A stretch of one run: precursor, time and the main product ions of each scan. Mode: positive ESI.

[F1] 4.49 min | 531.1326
110.0625  49
136.0379  55
138.0548  39
147.0239  32
162.0551  100
163.0881  35
164.0355  33
166.0473  32
208.0542  37
218.0544  32
227.1405  45
239.0712  35
251.0677  55
279.0740  31
296.0962  51
322.1099  67
323.1189  77
419.0674  34

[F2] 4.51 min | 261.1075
112.0168  49
115.0079  44
131.0509  43
145.0644  48
160.9172  59
162.0680  100
165.0201  49
179.0389  48
183.0355  49
184.0532  63
190.0620  73
191.0747  97
196.8537  49
197.0499  48
201.0478  52
228.0744  47
250.0814  70
257.0665  47

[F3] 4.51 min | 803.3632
129.0603  13
138.1250  14
140.1051  41
166.1275  13
167.1309  34
191.0693  36
217.0874  29
228.1195  13
245.0825  24
262.1018  16
356.1876  100
357.1821  28
358.1938  16
384.1774  23
385.1871  23
402.1958  17
404.1881  17
447.1777  15

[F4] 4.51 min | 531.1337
120.0458  26
134.0582  33
141.0715  26
162.0553  67
166.0487  23
168.9633  22
190.0744  29
196.0587  22
239.0712  59
240.0780  30
247.9394  25
251.0748  39
280.0559  25
288.0763  22
296.0892  35
322.1064  100
323.1108  27
408.0184  24

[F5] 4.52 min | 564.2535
114.0983  45
119.0534  62
147.0288  54
189.0194  52
189.0616  93
217.0798  46
218.1030  83
222.1067  46
258.0886  51
272.1071  56
332.1357  48
356.1930  53
391.1405  100
424.1719  47
434.1525  60
435.1640  48
459.0299  55
477.1876  69

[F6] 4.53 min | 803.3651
112.1121  8
140.1071  43
166.1272  9
167.1331  14
184.1329  9
191.0693  44
194.1189  31
212.1263  6
217.0872  39
245.0824  9
262.1151  10
356.1858  100
357.1889  30
384.1819  18
385.1943  10
402.1877  19
403.1942  11
446.1564  8

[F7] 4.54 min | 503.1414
109.0613  40
139.0858  29
147.0868  35
162.0556  50
175.7937  34
178.0838  29
190.0525  29
217.0858  35
221.8179  36
223.0736  35
228.0114  28
239.0717  87
251.0681  98
285.7368  31
296.0928  32
322.1104  100
336.0287  32
440.1452  45

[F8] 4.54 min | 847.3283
171.0388  38
256.0815  14
256.1038  33
327.7618  13
363.9641  14
412.2791  13
424.1747  14
437.3780  16
440.1420  14
443.1661  16
446.1622  100
447.1610  39
458.1564  13
494.1312  13
652.9878  14
714.7471  22
729.0623  16
767.0330  13

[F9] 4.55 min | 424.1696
115.0527  19
119.9085  16
130.0662  15
132.9973  19
134.0896  15
163.0730  17
190.0607  18
191.0728  15
194.1212  15
212.0671  15
214.0831  16
217.0876  37
232.0836  26
236.0665  16
254.0598  16
269.1039  16
302.1345  19
424.1744  100

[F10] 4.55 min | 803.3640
138.1279  12
140.1066  29
144.0778  6
166.1214  11
167.1318  18
168.1336  6
191.0690  22
194.1198  11
217.0855  27
245.0811  9
246.0872  5
262.1067  14
356.1863  100
357.1892  29
384.1880  16
402.1969  10
403.1921  6
424.1638  6

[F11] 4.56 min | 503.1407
109.8672  27
110.0688  31
111.0679  32
134.0550  31
137.0319  39
162.0539  98
190.0510  31
190.0752  62
196.0644  26
239.0688  99
250.0689  38
256.0847  34
296.0923  73
322.1093  100
374.8353  26
424.1738  42
461.0621  26
495.2113  37

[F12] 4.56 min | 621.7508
98.9282  38
102.0706  40
128.1192  36
177.1104  36
214.0875  47
217.0917  38
245.0741  34
250.9541  32
286.1002  32
356.1890  100
371.2066  32
418.0945  32
440.1279  32
458.1468  67
460.1608  29
476.1721  63
486.0988  30
576.1201  35

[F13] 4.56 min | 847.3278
132.8732  29
254.0281  25
312.7501  24
446.0198  33
446.1558  100
447.1624  65
447.2186  30
448.1787  27
450.1823  30
476.8970  22
481.1529  26
553.1604  29
585.0159  24
638.0656  22
650.2341  24
777.4086  23
808.0256  35
809.0125  23

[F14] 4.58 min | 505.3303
101.0136  10
115.0761  9
162.0535  24
190.0469  9
211.2516  8
221.0625  8
239.0683  8
264.9958  8
268.1023  9
291.0600  10
296.0955  14
322.1078  26
327.0810  9
382.9045  8
420.1071  8
446.1487  12
449.7430  10
505.3338  100

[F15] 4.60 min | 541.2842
95.0889  20
107.0296  18
133.1071  16
138.1311  19
140.1078  94
167.1290  41
168.1248  16
191.0730  43
192.0752  25
194.1142  19
217.0862  72
245.0831  20
246.1075  16
262.1053  42
283.0312  16
356.1867  100
357.1847  33
495.2993  17

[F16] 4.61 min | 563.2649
143.0022  32
158.9563  25
190.1236  34
276.8573  22
282.9073  33
302.1635  45
320.2062  32
329.2128  33
337.1018  37
348.8373  29
375.2280  25
424.5200  32
452.4820  37
463.9636  32
484.1124  31
500.1480  23
506.9993  25
563.2658  100

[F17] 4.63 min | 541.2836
139.1796  30
140.1077  39
141.1164  26
166.1243  25
167.1298  48
189.0920  24
191.0721  34
192.0753  32
217.0861  55
218.0780  28
239.0728  26
289.0089  25
326.0775  24
356.1904  100
451.4921  25
455.2213  26
496.3189  28
537.0961  26

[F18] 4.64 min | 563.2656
146.0637  70
204.0730  65
241.0154  81
248.0303  62
256.0208  63
256.9611  79
276.0302  62
277.0629  90
293.0259  92
329.2298  63
336.2110  65
385.4441  63
424.7622  81
430.0248  62
527.2798  79
537.0776  87
537.1099  92
538.1252  100

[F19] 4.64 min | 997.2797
112.8474  15
146.0610  85
147.0697  17
170.0620  18
204.0686  22
404.2120  16
449.0594  16
452.9226  16
453.1436  71
454.1433  34
476.7663  19
482.1503  19
499.1479  100
500.1477  64
576.0815  16
610.3598  22
828.9042  18
859.0270  18

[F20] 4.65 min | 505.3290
122.9635  100
146.0701  77
147.0625  85
160.0750  77
239.0819  74
275.2074  74
278.1671  68
295.0258  87
355.2605  89
384.9792  72
388.6784  89
397.9144  68
428.8287  66
447.7866  83
455.1448  83
456.1547  70
459.3070  77
503.3296  72

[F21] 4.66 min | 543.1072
123.1380  100
140.1086  70
147.0601  81
194.8705  79
197.0744  79
210.0701  85
217.0827  91
239.0604  68
265.0653  85
319.9358  72
349.4135  77
363.0455  72
384.1830  70
395.4883  89
404.9926  72
453.1641  74
495.3394  75
523.1199  70

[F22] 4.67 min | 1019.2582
197.0628  15
243.0619  11
251.1871  13
319.0622  12
320.0601  11
406.0464  11
411.4625  10
421.3722  14
455.2209  11
491.8016  10
521.1293  100
522.1375  33
523.1351  11
543.1131  18
555.0945  10
633.0771  10
820.1880  11
897.0511  10

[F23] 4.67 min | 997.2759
122.8818  15
144.9461  13
146.0613  41
146.0841  13
147.0745  14
162.0497  13
176.0944  13
186.0565  21
204.0672  35
453.1506  100
454.1419  18
454.2023  18
481.1216  22
499.1519  47
500.1504  36
765.8582  13
767.9526  13
845.0948  13

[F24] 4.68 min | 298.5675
96.0101  31
115.0526  30
118.1040  39
121.9965  31
131.0530  28
151.0572  31
153.0722  46
159.0641  28
160.0749  43
165.0715  33
167.0772  29
177.0624  34
179.1981  33
195.0741  46
209.8998  29
239.0708  100
243.9906  31
271.0234  33

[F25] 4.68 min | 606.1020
189.0739  37
204.0387  37
219.0429  31
248.0286  32
299.0629  43
321.0935  38
360.9171  32
369.1688  32
372.9874  31
379.0388  41
387.0827  33
418.8267  37
453.1298  32
472.0407  38
525.0833  33
543.1111  100
544.1229  57
544.1358  62

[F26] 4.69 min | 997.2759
146.0621  60
160.0767  11
175.0895  5
186.0530  8
187.0903  8
204.0649  35
205.0719  8
216.0939  8
233.0902  8
239.0764  8
426.1456  5
453.1465  82
454.1489  27
455.1468  11
481.1458  14
482.1445  6
499.1508  100
500.1534  52

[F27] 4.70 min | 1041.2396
173.0703  6
197.0715  7
265.0573  7
296.0830  7
341.0490  9
385.2291  7
521.1327  11
522.1433  10
523.1426  9
525.1201  7
541.0099  8
543.1171  100
543.1806  8
544.1218  36
545.1041  11
545.5515  12
554.0770  6
789.6625  8

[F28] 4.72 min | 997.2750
146.0604  49
160.0802  15
170.0647  16
175.0879  14
185.0726  10
186.0556  11
186.0839  12
187.0545  11
187.0871  18
204.0680  32
250.8469  10
453.1464  77
454.1506  20
481.1344  18
499.1537  100
500.1508  37
501.1624  34
543.1176  12

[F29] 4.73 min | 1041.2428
205.0410  16
265.0576  29
301.0872  16
305.0406  16
311.2138  19
370.0533  14
408.8150  16
497.1176  14
521.1173  14
521.1487  15
528.1992  16
543.1128  100
544.1321  32
556.1274  16
569.0669  15
778.8910  14
816.8356  17
945.0195  21

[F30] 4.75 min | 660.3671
214.2562  8
221.8918  10
226.9455  9
231.0869  11
297.0804  8
337.1019  11
365.1418  11
370.0567  10
389.9860  8
393.8592  12
407.9056  11
409.1567  12
422.8445  10
427.4901  15
433.1858  100
434.1910  75
435.1910  17
537.0867  9

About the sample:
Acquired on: maXis
Study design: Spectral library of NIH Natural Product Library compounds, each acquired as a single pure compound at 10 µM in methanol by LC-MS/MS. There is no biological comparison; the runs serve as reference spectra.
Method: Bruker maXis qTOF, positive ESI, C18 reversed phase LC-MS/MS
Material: natural product library compound MLS001140964
Run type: standard
Dataset: NIH Natural Products Library
